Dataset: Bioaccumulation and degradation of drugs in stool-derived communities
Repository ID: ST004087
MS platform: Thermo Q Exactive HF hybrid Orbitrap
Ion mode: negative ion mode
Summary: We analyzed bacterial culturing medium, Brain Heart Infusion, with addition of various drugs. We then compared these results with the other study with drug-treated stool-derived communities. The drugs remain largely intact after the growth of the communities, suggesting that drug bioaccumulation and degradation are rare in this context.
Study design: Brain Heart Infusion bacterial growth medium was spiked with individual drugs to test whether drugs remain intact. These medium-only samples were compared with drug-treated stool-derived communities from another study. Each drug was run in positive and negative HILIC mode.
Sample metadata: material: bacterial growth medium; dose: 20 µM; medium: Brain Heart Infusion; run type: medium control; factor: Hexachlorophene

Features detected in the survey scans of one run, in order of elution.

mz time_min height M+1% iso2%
382.160 2.57 1.4e5 - -
251.104 2.58 1.6e6 - -
188.056 2.58 1.5e6 - -
173.056 2.58 1.1e6 - -
216.051 2.58 1.0e6 - -
249.091 2.58 1.0e6 - -
144.029 2.58 9.7e5 - -
132.029 2.58 9.1e5 - -
217.030 2.58 8.6e5 - -
193.071 2.58 8.0e5 - -
332.183 2.58 6.8e5 - -
202.108 2.58 6.5e5 - -
371.266 2.58 6.3e5 - -
204.051 2.58 5.1e5 - -
242.078 2.58 5.0e5 - -
167.020 2.58 4.6e5 - -
262.093 2.58 4.4e5 - -
176.056 2.58 4.0e5 - -
284.045 2.58 3.4e5 - -
431.168 2.58 3.1e5 - -
357.215 2.58 2.4e5 - -
328.115 2.59 1.3e6 - -
85.028 2.59 1.3e6 - -
115.003 2.59 1.1e6 - -
293.115 2.59 1.1e6 - -
354.131 2.59 9.5e5 - -
279.099 2.59 8.9e5 - -
246.062 2.59 4.1e5 - -
114.055 2.59 3.5e5 - -
327.131 2.59 3.4e5 - -
250.094 2.59 3.1e5 - -
352.151 2.59 2.6e5 - -
125.024 2.59 2.5e5 - -
99.008 2.59 2.0e5 - -
144.038 2.59 1.9e5 - -
114.019 2.59 1.6e5 - -
129.019 2.59 1.6e6 - -
440.252 2.59 1.6e6 - -
666.348 2.59 1.3e6 35 -
186.040 2.59 1.2e6 - -
344.183 2.59 1.2e6 - -
583.310 2.59 1.0e6 - -
470.189 2.59 6.3e5 - -
259.007 2.59 6.1e5 - -
439.220 2.59 5.1e5 - -
317.099 2.59 3.9e5 - -
264.111 2.59 3.8e5 - -
343.199 2.59 3.6e5 - -
325.065 2.59 3.5e5 - -
294.053 2.59 3.3e5 - -
280.989 2.59 3.2e5 - -
217.125 2.59 2.7e5 - -
222.077 2.59 2.2e5 - -
188.092 2.60 1.5e6 - -
301.152 2.60 1.5e6 - -
177.040 2.60 1.2e6 - -
205.065 2.60 1.1e6 - -
191.762 2.60 8.1e5 - -
190.280 2.60 7.5e5 - -
228.063 2.60 7.5e5 - -
704.310 2.60 6.4e5 - -
774.333 2.60 5.6e5 - -
327.118 2.60 4.8e5 - -
275.089 2.60 4.8e5 - -
217.113 2.60 2.6e5 - -
219.124 2.60 1.8e5 - -
640.332 2.61 1.1e6 27 -
353.157 2.61 5.9e5 - -
292.131 2.61 4.7e5 - -
132.066 2.61 3.8e5 - -
335.146 2.61 3.2e5 - -
445.231 2.61 2.8e5 - -
447.192 2.61 1.1e6 - -
302.172 2.61 8.0e5 - -
399.273 2.61 2.1e5 - -
244.059 2.61 1.6e5 - -
174.090 2.61 1.5e5 - -
576.235 2.62 7.2e5 26 -
286.105 2.62 4.9e5 - -
159.040 2.62 4.5e5 - -
104.034 2.62 4.5e5 - -
407.167 2.62 3.8e5 - -
129.102 2.62 3.3e5 - -
308.126 2.62 2.0e5 - -
385.257 2.62 1.9e5 - -
171.077 2.62 1.8e5 - -
431.142 2.63 1.1e6 - -
475.205 2.63 9.1e5 - -
351.105 2.63 7.0e5 - -
261.073 2.63 5.4e5 - -
329.060 2.63 4.7e5 - -
433.194 2.63 4.4e5 - -
121.029 2.63 3.5e5 - -
64.783 2.63 2.9e5 - -
64.782 2.63 2.7e5 - -
373.123 2.63 2.5e5 - -
376.136 2.63 2.3e5 - -
190.928 2.63 2.0e5 - -
461.190 2.63 2.0e5 - -
314.993 2.63 2.0e5 - -
359.056 2.63 1.5e5 - -
275.071 2.63 6.9e5 - -
854.428 2.63 4.4e5 - -
406.183 2.63 3.3e5 - -
204.051 2.63 2.7e5 - -
301.131 2.63 2.0e5 - -
574.256 2.63 1.7e5 - -
395.131 2.64 7.5e5 - -
331.113 2.64 6.1e5 - -
435.246 2.64 5.3e5 - -
576.272 2.64 2.8e5 - -
474.221 2.64 2.7e5 - -
401.205 2.64 2.1e5 - -
146.938 2.64 1.6e5 - -
242.126 2.65 4.5e5 - -
101.024 2.65 4.2e5 - -
439.194 2.65 3.0e5 - -
187.072 2.65 3.0e5 - -
372.140 2.65 2.5e5 - -
218.116 2.65 2.1e5 - -
364.199 2.65 1.8e5 - -
315.094 2.65 1.2e6 - -
436.158 2.65 1.1e6 - -
209.066 2.65 8.5e5 - -
355.199 2.65 6.1e5 - -
171.040 2.65 4.1e5 - -
353.049 2.65 4.0e5 - -
202.035 2.65 2.9e5 - -
219.051 2.65 2.9e5 - -
526.252 2.65 2.3e5 - -
261.979 2.65 2.1e5 - -
313.078 2.65 2.0e5 - -
87.008 2.66 1.4e6 - -
438.210 2.66 1.4e6 - -
281.114 2.66 1.2e6 - -
348.123 2.66 1.1e6 - -
156.066 2.66 1.1e6 - -
278.981 2.66 9.9e5 - -
387.060 2.66 8.6e5 - -
383.167 2.66 8.4e5 - -
424.032 2.66 7.8e5 - -
131.034 2.66 7.8e5 - -
354.141 2.66 7.6e5 - -
130.061 2.66 7.4e5 - -
163.024 2.66 5.3e5 - -
144.029 2.66 5.2e5 - -
175.024 2.66 5.1e5 - -
338.136 2.66 4.4e5 - -
349.162 2.66 4.3e5 - -
89.780 2.66 3.7e5 - -
431.215 2.66 3.5e5 - -
89.781 2.66 3.4e5 - -
393.152 2.66 3.1e5 - -
245.078 2.66 2.9e5 - -
367.105 2.66 2.6e5 - -
247.043 2.66 2.3e5 - -
191.974 2.66 2.0e5 - -
225.007 2.66 2.0e5 - -
117.074 2.66 1.9e5 - -
72.992 2.66 1.7e5 - -
626.299 2.67 1.6e6 - -
190.974 2.67 1.4e6 - -
227.104 2.67 1.4e6 - -
262.087 2.67 1.2e6 - -
229.046 2.67 1.2e6 - -
329.183 2.67 9.6e5 - -
410.130 2.67 9.5e5 - -
330.077 2.67 9.2e5 - -
196.072 2.67 8.7e5 - -
332.183 2.67 8.4e5 - -
130.050 2.67 8.3e5 - -
265.094 2.67 8.2e5 - -
85.028 2.67 7.4e5 - -
446.142 2.67 6.9e5 - -
458.188 2.67 6.0e5 - -
454.205 2.67 5.9e5 - -
529.264 2.67 5.8e5 - -
357.251 2.67 5.8e5 - -
314.100 2.67 5.2e5 - -
410.178 2.67 5.1e5 - -
275.089 2.67 5.0e5 - -
284.045 2.67 4.8e5 - -
179.730 2.67 4.7e5 - -
333.016 2.67 4.6e5 - -
178.384 2.67 4.5e5 - -
317.098 2.67 4.4e5 - -
573.268 2.67 3.9e5 - -
310.097 2.67 3.8e5 - -
440.081 2.67 3.2e5 - -
486.257 2.67 3.1e5 - -
261.088 2.67 3.0e5 - -
545.238 2.67 3.0e5 - -
385.173 2.67 2.9e5 - -
496.215 2.67 2.4e5 - -
61.032 2.67 1.8e5 - -
503.200 2.67 1.6e5 - -
424.194 2.67 1.5e6 22 -
278.125 2.67 1.4e6 15 -
504.148 2.67 1.3e6 - -
279.099 2.67 1.2e6 - -
